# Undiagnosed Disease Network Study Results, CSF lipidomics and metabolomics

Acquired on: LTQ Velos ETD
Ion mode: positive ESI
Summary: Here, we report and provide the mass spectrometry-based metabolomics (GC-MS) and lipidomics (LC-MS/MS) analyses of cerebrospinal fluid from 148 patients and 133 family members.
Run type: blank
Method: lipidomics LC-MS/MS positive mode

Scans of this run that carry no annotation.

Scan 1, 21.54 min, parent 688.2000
149.046; 44 / 221.086; 38 / 223.081; 37 / 225.045; 27 / 227.041; 26 / 341.020; 30 / 342.020; 33 / 343.017; 100 / 344.017; 43 / 345.016; 40 / 357.070; 70 / 358.070; 27 / 360.031; 30 / 361.028; 77 / 362.028; 31 / 363.026; 28 / 431.089; 35 / 433.087; 27

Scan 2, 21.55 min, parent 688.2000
341.030; 4 / 342.059; 4 / 343.009; 10 / 344.004; 6 / 345.047; 6 / 355.103; 6 / 356.111; 8 / 357.089; 20 / 358.078; 9 / 359.048; 10 / 429.122; 15 / 430.106; 21 / 431.114; 100 / 432.092; 51 / 433.109; 78 / 447.174; 3 / 655.102; 3 / 671.111; 6

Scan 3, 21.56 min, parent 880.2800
163.061; 3 / 207.069; 2 / 223.064; 4 / 225.044; 1 / 237.080; 100 / 238.081; 24 / 239.077; 21 / 281.052; 1 / 311.099; 5 / 312.101; 2 / 313.097; 2

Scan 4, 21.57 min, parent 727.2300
207.186; 16 / 283.255; 14 / 301.065; 16 / 425.873; 23 / 556.928; 17 / 577.118; 18 / 593.146; 15 / 653.362; 22 / 667.436; 36 / 669.399; 39 / 682.977; 17 / 684.377; 16 / 691.411; 21 / 698.564; 40 / 708.768; 25 / 709.645; 99 / 710.613; 100 / 718.674; 13

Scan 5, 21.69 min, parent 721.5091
414.976; 12 / 533.384; 16 / 545.300; 12 / 591.393; 32 / 617.270; 15 / 627.461; 21 / 628.364; 14 / 633.435; 12 / 636.512; 36 / 647.272; 35 / 651.614; 12 / 658.006; 12 / 661.377; 100 / 663.281; 80 / 677.475; 18 / 685.507; 15 / 703.333; 66 / 704.479; 42

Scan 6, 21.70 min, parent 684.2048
147.066; 8 / 149.046; 29 / 207.033; 9 / 221.085; 46 / 223.065; 7 / 225.044; 27 / 239.096; 14 / 267.000; 8 / 281.053; 20 / 285.011; 18 / 299.063; 12 / 341.019; 100 / 355.072; 69 / 359.030; 77 / 400.986; 15 / 418.998; 4 / 429.091; 43 / 475.006; 8

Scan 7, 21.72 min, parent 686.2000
149.046; 48 / 221.085; 74 / 225.044; 38 / 239.096; 22 / 281.052; 22 / 285.011; 21 / 299.063; 21 / 341.019; 99 / 342.020; 61 / 343.017; 100 / 355.071; 55 / 356.072; 37 / 357.069; 71 / 359.030; 71 / 360.031; 41 / 361.028; 84 / 402.984; 21 / 431.089; 56

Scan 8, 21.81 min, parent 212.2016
80.922; 2 / 86.117; 100 / 123.138; 14 / 124.064; 4 / 135.176; 2 / 152.138; 26 / 153.098; 21 / 166.202; 5 / 169.209; 6 / 170.197; 12 / 171.098; 1 / 179.145; 4 / 183.173; 2 / 193.210; 2 / 194.154; 23

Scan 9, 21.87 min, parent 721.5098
443.146; 15 / 465.367; 20 / 521.308; 27 / 591.399; 32 / 617.229; 17 / 635.873; 21 / 636.542; 16 / 637.281; 16 / 641.204; 15 / 647.405; 52 / 661.409; 98 / 663.599; 62 / 674.994; 20 / 675.767; 17 / 677.196; 15 / 699.647; 21 / 702.789; 38 / 703.686; 100

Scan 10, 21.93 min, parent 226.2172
83.013; 5 / 86.107; 87 / 99.087; 4 / 100.128; 100 / 123.096; 19 / 140.134; 5 / 150.101; 25 / 154.164; 2 / 165.123; 2 / 166.067; 74 / 167.175; 70 / 169.210; 8 / 180.229; 4 / 185.047; 4 / 193.007; 3 / 198.141; 2 / 208.148; 27 / 209.201; 10

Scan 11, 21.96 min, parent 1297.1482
1161.103; 2 / 1174.177; 3 / 1175.246; 14 / 1191.210; 4 / 1208.130; 3 / 1213.518; 1 / 1236.205; 1 / 1249.162; 25 / 1261.897; 3 / 1263.219; 100 / 1264.498; 5 / 1265.288; 22 / 1271.789; 1 / 1280.000; 2 / 1281.111; 9 / 1282.207; 2 / 1283.267; 1 / 1285.260; 2

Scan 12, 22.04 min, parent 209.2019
124.150; 24 / 135.122; 4 / 138.141; 7 / 139.175; 46 / 149.069; 64 / 152.159; 62 / 166.178; 12 / 167.064; 41 / 182.233; 79 / 191.112; 100 / 192.246; 34
